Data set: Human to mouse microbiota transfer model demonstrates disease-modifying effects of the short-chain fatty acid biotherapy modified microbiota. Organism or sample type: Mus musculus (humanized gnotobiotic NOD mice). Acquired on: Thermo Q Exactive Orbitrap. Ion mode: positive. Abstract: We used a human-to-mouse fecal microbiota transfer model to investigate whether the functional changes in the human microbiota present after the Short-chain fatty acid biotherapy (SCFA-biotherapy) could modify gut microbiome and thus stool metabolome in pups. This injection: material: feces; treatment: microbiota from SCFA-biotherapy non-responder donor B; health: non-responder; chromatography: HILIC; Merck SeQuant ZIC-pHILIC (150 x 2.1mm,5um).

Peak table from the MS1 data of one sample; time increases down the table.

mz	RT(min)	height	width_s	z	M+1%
169.076	8.07	1.7e6	13	-	-
183.077	8.07	1.5e6	23	-	-
268.104	8.07	1.5e6	16	-	-
492.797	8.07	1.5e6	24	-	-
342.119	8.07	1.5e6	46	-	-
618.194	8.07	1.2e6	46	-	-
338.172	8.07	1.2e6	44	-	-
209.093	8.07	1.2e6	33	-	-
148.097	8.07	1.1e6	15	-	-
128.050	8.09	4.0e6	13	-	-
190.144	8.09	2.7e6	28	-	-
118.065	8.09	1.3e6	16	-	-
157.086	8.09	9.8e5	34	-	-
223.108	8.10	3.3e6	31	-	-
221.096	8.10	3.1e6	38	-	-
265.118	8.10	2.2e6	60	-	-
187.108	8.10	2.1e6	13	-	-
192.048	8.10	1.9e6	12	-	-
236.129	8.10	1.2e6	22	-	-
312.193	8.10	1.0e6	52	-	-
113.035	8.10	9.9e5	10	-	-
213.124	8.12	4.5e6	19	-	-
240.087	8.12	3.3e6	40	-	-
377.171	8.12	2.5e6	14	-	-
150.092	8.12	2.3e6	15	-	-
190.127	8.12	2.2e6	51	-	-
283.079	8.12	2.0e6	20	-	-
220.137	8.12	2.0e6	39	-	-
320.183	8.13	2.7e6	39	-	-
247.138	8.13	9.9e5	13	-	-
423.200	8.13	9.8e5	9	-	-
168.066	8.15	3.2e6	15	-	-
214.071	8.15	1.8e6	29	-	-
859.413	8.15	1.3e6	22	-	-
377.146	8.16	4.0e6	17	1	18
239.114	8.16	2.6e6	22	-	-
228.135	8.16	2.2e6	16	-	-
269.149	8.16	2.0e6	32	-	-
259.076	8.16	1.5e6	19	-	-
217.071	8.16	1.3e6	47	-	-
442.271	8.16	1.0e6	17	-	-
313.140	8.18	4.5e6	33	-	-
226.071	8.18	3.8e6	34	-	-
259.166	8.18	3.8e6	33	-	-
478.241	8.18	2.5e6	28	-	-
346.178	8.18	2.0e6	23	-	-
388.160	8.18	1.2e6	10	-	-
228.098	8.19	5.1e6	18	-	-
467.251	8.19	3.3e6	36	1	28
435.178	8.19	1.0e6	35	-	-
224.092	8.21	4.5e6	27	-	-
250.108	8.21	3.9e6	15	-	-
155.082	8.21	1.8e6	30	-	-
398.145	8.21	1.6e6	54	-	-
315.155	8.21	1.6e6	68	-	-
351.156	8.21	1.2e6	13	-	-
343.161	8.21	1.1e6	18	-	-
300.157	8.21	1.1e6	20	-	-
313.119	8.22	3.3e6	15	-	-
241.118	8.22	3.1e6	55	-	-
286.176	8.22	2.0e6	46	-	-
617.407	8.22	1.9e6	23	-	-
699.357	8.22	1.4e6	26	-	-
441.187	8.24	3.6e6	35	-	-
300.107	8.24	1.9e6	36	-	-
247.109	8.24	1.1e6	18	-	-
224.140	8.25	5.1e6	29	-	-
227.103	8.25	2.5e6	109	-	-
322.213	8.25	1.4e6	29	-	-
335.023	8.25	1.2e6	42	-	-
375.174	8.27	3.1e6	16	-	-
252.110	8.27	3.0e6	16	-	-
133.098	8.27	2.7e6	10	-	-
217.119	8.27	2.0e6	57	-	-
264.146	8.27	1.9e6	30	-	-
859.915	8.28	1.0e6	26	-	-
292.140	8.30	1.2e6	49	-	-
312.145	8.30	9.9e5	11	-	-
373.234	8.31	1.8e6	50	-	-
699.858	8.31	1.2e6	19	-	-
278.161	8.31	1.2e6	53	-	-
216.087	8.33	3.3e6	42	-	-
352.200	8.33	2.5e6	14	-	-
319.202	8.33	1.5e6	15	-	-
298.149	8.34	2.2e6	46	-	-
356.134	8.34	1.3e6	67	-	-
154.050	8.34	1.1e6	22	-	-
522.268	8.34	1.1e6	11	-	-
361.285	8.34	1.1e6	39	-	-
295.151	8.34	1.1e6	10	-	-
313.153	8.36	3.0e6	13	-	-
263.140	8.36	2.2e6	21	-	-
204.067	8.36	1.2e6	13	-	-
401.288	8.36	1.2e6	28	-	-
322.177	8.36	1.1e6	24	-	-
194.082	8.38	3.4e6	35	-	-
303.156	8.38	2.8e6	25	-	-
376.160	8.39	4.3e6	15	-	-
200.104	8.39	2.5e6	19	-	-
307.202	8.39	1.7e6	23	-	-
311.104	8.41	4.3e6	15	-	-
226.083	8.41	2.5e6	26	-	-
360.165	8.41	2.0e6	75	-	-
218.093	8.41	1.4e6	20	-	-
578.331	8.41	1.0e6	41	-	-
284.112	8.42	2.7e6	33	-	-
317.184	8.42	1.9e6	32	-	-
598.178	8.42	1.8e6	22	-	-
256.082	8.44	2.6e6	52	-	-
282.120	8.44	1.1e6	22	-	-
219.087	8.45	4.4e6	19	-	-
238.083	8.45	2.6e6	19	-	-
302.137	8.45	1.6e6	43	-	-
261.165	8.45	1.6e6	51	-	-
336.156	8.47	4.9e6	19	-	-
401.116	8.47	4.2e6	12	1	18
252.087	8.47	2.7e6	33	-	-
289.140	8.47	2.6e6	35	-	-
305.125	8.47	1.6e6	33	-	-
587.182	8.47	1.5e6	17	-	-
294.119	8.47	1.1e6	38	-	-
342.172	8.48	1.6e6	23	-	-
152.071	8.50	2.3e6	20	-	-
292.118	8.50	1.4e6	28	-	-
482.234	8.50	9.8e5	16	-	-
184.097	8.53	2.5e6	19	-	-
310.090	8.53	1.7e6	17	-	-
268.129	8.53	1.7e6	17	-	-
337.159	8.53	1.4e6	26	-	-
434.214	8.53	1.2e6	34	-	-
367.159	8.54	1.5e6	19	-	-
308.161	8.54	1.1e6	18	-	-
358.108	8.57	1.5e6	16	-	-
214.119	8.59	3.0e6	24	-	-
191.054	8.59	1.6e6	18	-	-
323.124	8.59	1.0e6	38	-	-
250.094	8.60	4.1e6	19	-	-
222.088	8.60	2.8e6	32	-	-
153.066	8.60	1.7e6	26	-	-
388.161	8.60	1.2e6	20	-	-
232.108	8.60	1.1e6	24	-	-
141.114	8.60	1.0e6	57	-	-
231.134	8.62	1.9e6	15	-	-
231.106	8.62	1.7e6	28	-	-
237.124	8.62	1.7e6	33	-	-
289.118	8.62	1.6e6	20	-	-
170.093	8.63	2.8e6	16	-	-
397.173	8.63	1.4e6	14	-	-
134.082	8.65	4.3e6	16	-	-
264.134	8.66	5.0e6	16	-	-
334.151	8.66	1.6e6	38	-	-
98.060	8.68	2.3e6	15	-	-
347.194	8.68	1.6e6	54	-	-
280.141	8.68	1.4e6	36	-	-
167.057	8.68	1.2e6	15	-	-
343.198	8.68	1.1e6	13	-	-
247.110	8.68	1.0e6	15	-	-
287.144	8.70	4.1e6	53	-	-
353.170	8.70	1.8e6	20	-	-
164.092	8.70	1.3e6	14	-	-
407.192	8.70	1.1e6	5	-	-
197.065	8.71	4.0e6	13	-	-
268.105	8.71	3.7e6	15	-	-
289.093	8.71	3.4e6	24	-	-
324.129	8.71	2.2e6	18	-	-
103.050	8.71	2.0e6	12	-	-
158.093	8.71	1.9e6	12	-	-
197.129	8.71	1.6e6	10	-	-
327.171	8.71	1.5e6	16	-	-
288.181	8.71	1.5e6	36	-	-
287.161	8.71	1.4e6	98	-	-
202.072	8.71	1.3e6	25	-	-
367.108	8.71	1.2e6	15	-	-
115.051	8.71	1.2e6	12	-	-
317.135	8.71	1.2e6	15	-	-
236.114	8.71	1.1e6	54	-	-
415.174	8.71	1.1e6	5	-	-
750.884	8.71	1.1e6	29	-	-
251.115	8.73	1.8e6	15	-	-
350.164	8.73	1.7e6	40	-	-
314.093	8.73	1.4e6	18	-	-
367.162	8.73	1.3e6	7	-	-
201.096	8.73	1.3e6	26	-	-
251.140	8.73	1.1e6	32	-	-
188.038	8.74	2.9e6	15	-	-
422.215	8.74	2.6e6	29	-	-
252.099	8.74	2.2e6	15	-	-
373.281	8.74	2.2e6	23	-	-
308.121	8.74	1.9e6	18	-	-
987.484	8.74	1.2e6	25	-	-
381.188	8.76	3.8e6	40	1	19
448.220	8.76	2.9e6	15	-	-
184.061	8.76	1.8e6	26	-	-
388.725	8.76	1.5e6	15	-	-
281.078	8.76	1.3e6	26	-	-
253.144	8.76	1.0e6	51	-	-
274.129	8.77	4.4e6	48	-	-
284.149	8.77	4.1e6	45	-	-
209.068	8.79	1.3e6	53	-	-
229.099	8.80	3.5e6	18	-	-
238.108	8.80	3.2e6	35	-	-
776.441	8.80	1.1e6	25	-	-
751.385	8.80	1.1e6	22	-	-
414.140	8.80	1.0e6	23	-	-
215.140	8.82	4.7e6	36	-	-
205.083	8.82	3.0e6	15	-	-
500.926	8.82	1.7e6	18	3	88
435.236	8.82	1.5e6	15	-	-
123.044	8.82	1.1e6	29	-	-
370.149	8.82	1.0e6	6	-	-
280.129	8.83	2.9e6	15	-	-
244.099	8.83	1.7e6	14	-	-
236.092	8.85	3.2e6	32	-	-
335.125	8.85	1.1e6	28	-	-
204.044	8.86	1.9e6	11	-	-
456.121	8.86	1.8e6	16	-	-
210.098	8.88	2.4e6	14	-	-
225.087	8.88	1.7e6	70	-	-
374.204	8.88	1.3e6	21	-	-
185.082	8.88	1.1e6	43	-	-
167.046	8.89	3.1e6	18	-	-
357.166	8.89	1.3e6	58	-	-
279.096	8.89	1.0e6	22	-	-
227.140	8.91	3.8e6	25	-	-
176.129	8.91	3.8e6	35	-	-
136.051	8.91	1.0e6	12	-	-
388.220	8.91	1.0e6	27	-	-
204.087	8.92	4.7e6	15	-	-
243.118	8.92	1.2e6	21	-	-
465.272	8.92	1.2e6	26	-	-
378.175	8.92	1.1e6	25	-	-
300.121	8.94	3.7e6	15	-	-
301.139	8.94	1.5e6	38	-	-
171.094	8.94	1.4e6	14	-	-
358.163	8.94	1.2e6	27	-	-
284.125	8.95	4.1e6	46	1	18
128.071	8.95	3.6e6	84	-	-
306.145	8.95	2.9e6	19	-	-
197.103	8.95	2.8e6	14	-	-
208.097	8.95	2.1e6	24	-	-
407.193	8.95	1.5e6	14	-	-
331.130	8.95	1.4e6	74	-	-
224.129	8.95	1.3e6	19	-	-
238.094	8.95	1.3e6	16	-	-
255.087	8.97	2.2e6	19	-	-
292.191	8.97	2.1e6	17	-	-
313.090	8.97	1.8e6	22	-	-
330.118	8.97	1.1e6	64	-	-
431.215	8.97	1.1e6	34	-	-
260.093	8.98	1.9e6	15	-	-
254.125	8.98	1.9e6	27	-	-
245.139	8.98	9.9e5	25	-	-
432.198	9.00	3.1e6	57	1	36
299.123	9.00	2.0e6	25	-	-
324.205	9.00	1.2e6	16	-	-
234.134	9.01	4.1e6	66	-	-
384.178	9.01	3.0e6	28	1	27
316.138	9.01	1.7e6	53	-	-
306.193	9.01	1.5e6	25	-	-
132.066	9.01	1.3e6	26	-	-
277.119	9.01	1.3e6	55	-	-
330.183	9.01	1.2e6	27	-	-
278.117	9.03	1.5e6	5	-	-
357.183	9.04	1.6e6	17	-	-
99.056	9.06	1.8e6	12	-	-
240.135	9.06	1.6e6	16	-	-
233.114	9.06	1.3e6	71	-	-
351.156	9.06	1.2e6	30	-	-
167.093	9.06	1.0e6	15	-	-
308.113	9.06	9.9e5	10	-	-
230.150	9.07	4.2e6	18	-	-
231.114	9.07	2.3e6	20	-	-
320.198	9.07	9.9e5	42	-	-
585.300	9.07	9.8e5	12	-	-
210.088	9.09	4.6e6	16	-	-
281.126	9.09	2.0e6	17	-	-
255.098	9.09	2.0e6	15	-	-
312.144	9.09	1.6e6	17	-	-
253.155	9.09	1.3e6	20	-	-
338.124	9.09	1.2e6	60	-	-
332.161	9.10	4.1e6	17	-	-
662.338	9.10	1.3e6	18	-	-
117.055	9.10	1.3e6	49	-	-
311.147	9.10	1.3e6	29	-	-
361.139	9.10	1.0e6	15	-	-
246.087	9.12	3.6e6	16	1	18
289.165	9.12	1.8e6	20	-	-
618.194	9.12	1.4e6	26	-	-
268.118	9.13	5.2e6	35	-	-
203.103	9.13	2.7e6	84	-	-
247.155	9.13	1.0e6	18	-	-
258.145	9.15	4.2e6	20	-	-
296.162	9.15	3.2e6	20	1	19
354.202	9.15	2.2e6	26	-	-
399.178	9.15	1.5e6	8	-	-
126.066	9.15	1.2e6	11	-	-
390.187	9.15	1.2e6	25	-	-
198.113	9.15	1.0e6	7	-	-
326.123	9.16	3.3e6	41	-	-
159.077	9.16	2.3e6	15	-	-
345.088	9.16	1.3e6	25	-	-
243.118	9.16	1.1e6	23	-	-
378.174	9.18	1.3e6	13	-	-
282.098	9.18	1.2e6	167	-	-
186.124	9.18	1.0e6	21	-	-
199.061	9.18	1.0e6	44	-	-
333.165	9.20	1.3e6	50	-	-
211.108	9.21	1.6e6	26	-	-
181.051	9.21	1.1e6	25	-	-
263.103	9.21	1.0e6	42	-	-
236.078	9.23	3.9e6	19	-	-
835.893	9.23	2.4e6	22	-	-
203.092	9.23	2.1e6	52	-	-
424.182	9.23	1.9e6	38	-	-
336.193	9.23	1.6e6	26	-	-
557.170	9.23	1.3e6	10	-	-
197.093	9.24	4.0e6	40	-	-
189.096	9.24	3.9e6	21	-	-
338.172	9.24	3.1e6	15	-	-
226.129	9.24	2.1e6	29	-	-
388.260	9.24	1.8e6	29	-	-
415.173	9.24	1.6e6	21	-	-
144.983	9.24	1.3e6	139	-	-
172.074	9.24	1.1e6	24	-	-
400.184	9.24	1.0e6	22	-	-
368.134	9.24	1.0e6	23	-	-
308.136	9.26	2.6e6	36	-	-
220.109	9.26	1.2e6	32	-	-
210.124	9.26	9.9e5	49	-	-
269.113	9.27	4.8e6	33	-	-
556.167	9.27	3.5e6	15	-	-
216.070	9.27	2.3e6	15	-	-
269.150	9.27	1.9e6	21	-	-
293.187	9.27	1.8e6	18	-	-
291.108	9.27	1.5e6	25	-	-
146.060	9.27	1.2e6	15	-	-
176.071	9.27	1.0e6	7	-	-
254.139	9.29	3.7e6	21	-	-
306.120	9.29	2.0e6	40	-	-
406.209	9.29	1.7e6	21	-	-
171.062	9.29	1.3e6	5	-	-
717.866	9.29	1.2e6	20	-	-
257.150	9.30	2.7e6	18	-	-
154.087	9.30	2.3e6	17	-	-
329.184	9.30	2.3e6	25	-	-
241.102	9.30	1.5e6	18	-	-
349.140	9.30	1.5e6	23	-	-
378.169	9.30	1.1e6	6	-	-
208.119	9.32	2.1e6	18	-	-
836.395	9.32	2.0e6	22	2	63
621.143	9.32	1.7e6	38	-	-
99.044	9.32	1.2e6	30	-	-
276.159	9.33	2.5e6	16	-	-
293.112	9.33	1.5e6	25	-	-
110.060	9.35	4.1e6	21	-	-
172.109	9.35	2.8e6	15	-	-
111.056	9.35	1.0e6	102	-	-
395.216	9.35	9.8e5	27	-	-
278.089	9.36	3.1e6	22	-	-
141.066	9.36	2.1e6	38	-	-
218.093	9.36	1.3e6	21	-	-
141.074	9.36	1.0e6	18	-	-
275.076	9.38	4.4e6	15	-	-
247.116	9.38	3.8e6	15	-	-
216.124	9.38	2.8e6	72	-	-
158.118	9.38	2.4e6	21	-	-
334.093	9.38	1.7e6	15	-	-
665.826	9.38	1.7e6	8	2	76
262.166	9.39	4.9e6	15	-	-
324.144	9.39	2.7e6	28	-	-
272.126	9.39	2.6e6	28	-	-
254.114	9.39	1.9e6	12	-	-
332.134	9.39	1.3e6	63	-	-
187.072	9.39	1.3e6	18	-	-
269.098	9.41	4.7e6	15	-	-
409.172	9.41	2.7e6	19	-	-
258.097	9.41	2.1e6	37	-	-
227.128	9.41	2.1e6	20	-	-
267.121	9.41	1.9e6	24	-	-
364.139	9.41	1.7e6	19	-	-
282.120	9.41	1.4e6	18	-	-
245.139	9.41	1.3e6	20	-	-
303.135	9.41	1.2e6	16	-	-
241.155	9.41	1.2e6	22	-	-
188.038	9.42	1.7e6	17	-	-
252.109	9.42	1.6e6	25	-	-
347.157	9.42	1.4e6	45	-	-
276.145	9.44	4.8e6	34	-	-
295.128	9.44	2.9e6	44	-	-
342.155	9.44	2.7e6	24	-	-
255.146	9.44	2.4e6	25	-	-
111.044	9.44	1.8e6	20	-	-
400.158	9.44	1.2e6	61	-	-
175.083	9.45	2.9e6	15	-	-
295.104	9.45	2.2e6	16	-	-
394.162	9.45	1.4e6	27	-	-
264.110	9.45	1.3e6	40	-	-
328.154	9.45	1.2e6	10	-	-
404.155	9.45	1.1e6	77	-	-
532.273	9.45	1.1e6	15	-	-
